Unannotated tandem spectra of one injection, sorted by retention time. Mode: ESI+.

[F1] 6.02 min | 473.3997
207.0983 (999); 70.0653 (460); 207.1140 (375); 231.1725 (320); 208.1038 (304); 285.9320 (280); 192.0367 (192); 285.9432 (188); 180.9673 (162); 93.9460 (144); 208.1231 (125); 192.0457 (121); 70.0763 (118); 93.9608 (114); 126.1497 (98); 207.1253 (98); 61.0128 (82); 418.2759 (79); 231.2021 (72); 237.7971 (71); 207.1349 (69); 209.1197 (68); 285.9896 (65); 70.0829 (63); 192.0546 (59); 459.5178 (55); 209.1386 (52); 59.0771 (50); 126.1579 (47); 208.1428 (47); 231.2152 (45); 283.8472 (43); 93.9689 (39); 70.0914 (39)

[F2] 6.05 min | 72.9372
65.8932 (999)

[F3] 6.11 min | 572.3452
572.3430 (999); 473.2751 (659); 473.3989 (576); 474.4017 (270); 442.0870 (266); 100.9631 (265); 224.1283 (261); 498.2054 (228); 90.9481 (221); 220.0901 (210); 492.2605 (209); 453.3464 (200); 517.2650 (180); 229.1580 (173); 93.0342 (161); 525.3248 (151); 336.3232 (150); 213.0901 (141)

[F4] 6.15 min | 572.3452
473.3996 (999); 572.3478 (626); 518.8246 (615); 387.8534 (520); 78.9963 (513); 453.3153 (489); 136.0749 (486); 544.4569 (464); 327.2542 (437); 538.4871 (436); 452.1729 (412); 416.2493 (408)

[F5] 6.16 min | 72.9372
71.0866 (999); 64.3788 (215); 71.0978 (165); 71.1071 (90); 63.8363 (89)

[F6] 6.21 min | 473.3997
207.1007 (999); 360.1921 (800); 473.4040 (745); 235.1661 (519); 347.6572 (509); 293.1707 (496); 77.0392 (422); 469.7635 (422); 203.1852 (420); 263.1387 (416); 133.0615 (384); 359.0471 (361); 118.0855 (334)

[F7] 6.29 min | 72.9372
69.5731 (999)

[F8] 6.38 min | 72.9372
69.0723 (999); 55.7462 (881); 67.6473 (413); 52.1595 (336); 55.7576 (225); 71.1949 (225); 52.1655 (178); 67.6542 (131); 59.7260 (124); 55.9369 (112); 55.7677 (96)

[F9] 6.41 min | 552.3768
552.3748 (999); 229.1544 (896); 341.2288 (755); 86.0952 (720); 473.4012 (715); 114.0900 (714); 506.3700 (697); 521.3841 (522); 249.1826 (507); 97.0080 (505); 510.7190 (469); 281.2477 (442); 102.9227 (440); 88.9317 (432); 491.2892 (427)

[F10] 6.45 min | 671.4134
473.2747 (999); 671.4090 (632); 473.3996 (325); 474.2744 (188); 137.8827 (176); 109.1012 (173); 121.0505 (169); 144.0572 (150); 163.0802 (146); 667.4503 (146); 600.7614 (140); 542.3107 (136); 626.3022 (134); 457.2487 (129); 555.8133 (126); 587.3219 (122); 397.3848 (122); 576.3666 (117); 207.1018 (114); 303.2668 (114); 473.3069 (112); 256.2695 (112); 652.7750 (112); 204.0898 (112); 463.7496 (111); 415.2544 (107); 473.4126 (100); 409.3416 (95)

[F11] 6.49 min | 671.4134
473.2801 (999); 671.4159 (518); 423.2289 (401); 265.2643 (395); 649.9385 (390); 371.3735 (382); 121.0510 (375); 534.6609 (337); 450.2982 (316); 88.9325 (315); 510.7511 (312); 447.0714 (287); 94.9520 (275); 474.3981 (274); 664.3002 (273); 309.2063 (272); 428.3003 (262); 544.0352 (261); 121.0926 (248); 483.7528 (240); 623.7678 (236); 412.1730 (231); 489.0248 (224); 616.2827 (222); 119.0853 (219); 225.0399 (216); 658.7865 (213)

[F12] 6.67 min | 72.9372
66.3312 (999); 64.2678 (817)

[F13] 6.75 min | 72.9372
69.0694 (999); 69.1109 (405); 69.0922 (95)

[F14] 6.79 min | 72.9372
58.9693 (999); 70.1178 (863)

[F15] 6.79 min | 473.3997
473.4045 (999); 207.1021 (807); 437.1409 (681); 129.9287 (615); 323.7339 (601); 107.9516 (542); 251.1919 (490); 207.8486 (441); 207.1106 (437); 138.9522 (336); 129.9398 (296); 356.8021 (275); 111.1174 (271); 63.9811 (263); 251.2054 (256); 166.9354 (244); 207.8580 (232); 342.7123 (207); 138.9596 (195); 356.8197 (173)

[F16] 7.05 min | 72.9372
59.0469 (999)

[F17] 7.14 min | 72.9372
69.5949 (999); 62.1167 (786); 54.9044 (756); 60.8432 (588); 69.6032 (503); 61.8254 (486); 52.2239 (482)

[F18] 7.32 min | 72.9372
67.2738 (999); 56.1140 (759)

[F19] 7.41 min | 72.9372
61.5575 (999)

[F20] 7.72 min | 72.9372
66.7460 (999); 50.5719 (922)

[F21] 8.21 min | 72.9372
64.4558 (999)

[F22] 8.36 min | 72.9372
57.6809 (999)

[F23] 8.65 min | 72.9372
70.3165 (999); 50.4342 (777); 55.0774 (737); 51.8806 (684); 70.3241 (502); 62.2149 (491); 53.7027 (453)

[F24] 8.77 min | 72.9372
72.9359 (999); 56.9141 (629); 69.0683 (524)

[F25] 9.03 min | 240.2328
240.2341 (999); 161.0730 (617); 66.0754 (579); 77.9414 (502); 223.2068 (485); 88.0755 (459); 195.1243 (455); 71.0865 (446); 78.9972 (360); 159.0267 (330); 141.0986 (326); 106.0861 (325); 213.1275 (305)

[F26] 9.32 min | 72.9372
69.7091 (999); 60.4068 (820); 51.0678 (736); 61.1425 (653); 55.4498 (645); 60.4120 (610); 61.1474 (476); 66.5339 (470); 56.1323 (444); 53.3001 (439); 57.2706 (412); 64.1595 (354); 62.6198 (353); 71.1208 (321); 53.2954 (313)

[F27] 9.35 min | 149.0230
149.0208 (999); 65.0394 (783); 106.9409 (422); 93.0334 (415); 75.9456 (400); 128.9197 (305); 121.0290 (290); 85.9451 (271); 109.1007 (268); 70.0734 (260)

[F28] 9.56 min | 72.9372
55.3046 (999); 65.5715 (904); 67.8327 (669); 71.2852 (655)

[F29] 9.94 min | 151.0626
134.0602 (999); 151.0612 (345); 79.0542 (267); 135.0651 (243); 52.9237 (168); 134.0719 (164); 99.1085 (159); 96.9542 (140); 134.0831 (130); 137.8190 (105); 99.1147 (84); 147.1426 (71); 140.8222 (67); 96.9645 (59); 134.0937 (56); 137.8264 (48); 146.8097 (47); 135.0879 (37); 137.8371 (35); 92.9672 (33); 106.0646 (33); 99.1265 (33); 135.0972 (31)

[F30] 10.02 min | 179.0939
134.0605 (999); 151.0645 (320); 160.0780 (212); 150.0527 (156); 135.0631 (145); 135.0459 (138); 151.0762 (126); 134.0924 (122); 165.1652 (120); 78.0356 (100); 179.0921 (100); 171.8587 (86); 135.0704 (81); 134.1024 (73); 69.0732 (58); 135.0532 (57); 134.0826 (57); 112.1106 (48); 60.9300 (48)

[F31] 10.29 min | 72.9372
58.3467 (999)

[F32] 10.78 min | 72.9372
65.5364 (999); 57.9388 (938); 72.9371 (825)

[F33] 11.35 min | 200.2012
88.0751 (999); 200.2037 (669); 57.0720 (581); 157.9999 (455); 122.0533 (309); 76.9418 (290)

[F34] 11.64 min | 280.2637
121.0498 (999); 280.2604 (824); 69.0719 (680); 109.1019 (673); 131.1170 (617); 190.8295 (588); 184.1691 (496); 121.0997 (446); 127.9695 (416); 97.1014 (405); 67.0545 (377); 93.0698 (376); 251.9192 (376); 194.0422 (374); 75.8800 (338)

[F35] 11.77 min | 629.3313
473.4103 (999); 473.3990 (852); 121.0507 (696); 313.2764 (641); 549.8550 (563); 304.2997 (559); 474.4028 (533); 410.2054 (527); 133.1026 (512); 425.4044 (472); 539.3175 (462); 193.1591 (444); 606.3790 (424); 258.2424 (423); 194.1171 (419); 522.3512 (411); 152.0662 (360); 190.9417 (358); 287.2639 (340); 620.3700 (338); 567.6728 (316); 388.8150 (305); 135.0441 (288); 558.7468 (287)

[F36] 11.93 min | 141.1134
119.0863 (999); 72.9370 (882); 85.0762 (880); 85.9456 (727); 121.0510 (716); 141.1116 (555)

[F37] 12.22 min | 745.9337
745.9391 (999); 233.0369 (953); 731.4360 (712); 580.8515 (572); 382.3092 (530); 578.0544 (457); 619.8248 (457); 736.9440 (407); 307.8802 (346); 736.9214 (278); 661.1392 (272); 75.9707 (260); 578.0800 (259); 690.4238 (259); 316.3220 (236); 690.4468 (231); 348.2053 (228); 200.2455 (220); 700.6115 (213); 398.4813 (210); 494.6500 (208); 233.0629 (206); 554.7805 (205); 75.9777 (187); 171.7956 (184); 181.8703 (173); 621.0072 (162); 330.1743 (155); 556.4979 (154); 197.2115 (150); 453.2016 (149)

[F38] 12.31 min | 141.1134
118.0868 (999); 141.1116 (854); 58.0668 (759); 121.0498 (495); 59.0775 (423)

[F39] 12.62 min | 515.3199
515.3213 (999); 306.2848 (103); 85.1220 (102); 168.8939 (101); 50.0271 (89); 120.8371 (82); 303.9594 (80); 113.0399 (78); 236.9181 (78); 225.9611 (74); 449.2347 (72); 449.2478 (71); 247.0434 (65); 69.0576 (64); 113.0592 (63); 121.9271 (61); 218.0778 (58); 304.1095 (56); 76.9759 (55); 444.0762 (53); 485.8980 (53); 120.8449 (48); 225.9746 (47); 310.2303 (45)

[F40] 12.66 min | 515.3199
515.3206 (999); 284.3281 (507); 55.0172 (327); 392.2993 (204); 110.0527 (167); 257.0088 (157); 143.0159 (150); 55.0255 (137); 354.9827 (136); 276.9374 (129); 114.0236 (126); 110.0428 (122); 134.1199 (114); 176.0437 (113); 134.9129 (112); 121.8308 (107); 284.3566 (100); 286.3401 (96); 213.1014 (95); 355.0016 (95); 121.8654 (92); 78.8980 (84); 240.9102 (83); 118.0612 (77)

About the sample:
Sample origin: Bacillus subtilis
Instrument: 6545 Q-TOF LC/MS
Study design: Bacillus subtilis 3610 was grown with or without the tetrazolium salt TTC, which induces antimicrobial activity against Ralstonia solanacearum. Extracts were profiled by LC-MS and molecular networking to find induced metabolites.
Preparation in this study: Culture extracts analysed by LC-MS/MS on an Agilent 6545 Q-TOF.
Strain: NCIB 3610
Data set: Bacillus subtilis 3610 TTC induction preliminary results v1
Keywords: Bacillus, Tetrazolium salt, Antagonism, Antimicrobial induction
MassIVE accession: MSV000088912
